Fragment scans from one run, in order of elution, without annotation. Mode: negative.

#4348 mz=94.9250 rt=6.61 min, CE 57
dominant, > 20 %: 94.9251. intermediate, 5–20 %: 56.2130, 58.3347, 62.7890, 73.7310.

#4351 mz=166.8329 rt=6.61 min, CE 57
dominant, > 20 %: 166.8335. minor, ≤ 5 %: 60.1063, 62.5243, 75.7477, 75.8017, 78.9589, 118.6142, 132.8684, 153.7851.

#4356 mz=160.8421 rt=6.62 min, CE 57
dominant, > 20 %: 160.8421. minor, ≤ 5 %: 160.8002, 160.8747.

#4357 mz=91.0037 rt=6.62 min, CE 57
dominant, > 20 %: 75.0506.

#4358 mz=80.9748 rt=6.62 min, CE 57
dominant, > 20 %: 51.6664, 52.6889, 66.6648, 78.6640.

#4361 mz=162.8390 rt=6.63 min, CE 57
dominant, > 20 %: 162.8391. minor, ≤ 5 %: 162.7974, 162.8719.

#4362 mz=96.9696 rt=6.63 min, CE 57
dominant, > 20 %: 78.9590. intermediate, 5–20 %: 96.9696.

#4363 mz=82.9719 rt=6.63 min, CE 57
dominant, > 20 %: 56.0846.

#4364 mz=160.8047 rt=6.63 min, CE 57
dominant, > 20 %: 160.8421. minor, ≤ 5 %: 160.8034, 160.8667, 160.8735, 160.8878.

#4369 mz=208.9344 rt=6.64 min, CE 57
dominant, > 20 %: 69.0512, 125.8645, 140.1370, 163.0173, 166.0665.

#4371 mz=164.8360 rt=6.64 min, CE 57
dominant, > 20 %: 164.8361. minor, ≤ 5 %: 164.7938, 164.8615, 164.8691, 164.8845.

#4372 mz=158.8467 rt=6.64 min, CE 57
dominant, > 20 %: 158.8467. minor, ≤ 5 %: 69.3902, 154.7110.

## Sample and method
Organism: Homo sapiens; Rickettsia parkeri
Instrument: Thermo Q Exactive HF hybrid Orbitrap
Strain: A549
Treatment: Rickettsia parkeri infection
Time: 4 days
Material: A549 cells
Sample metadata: genotype: Rickettsia parkeri & human
Study: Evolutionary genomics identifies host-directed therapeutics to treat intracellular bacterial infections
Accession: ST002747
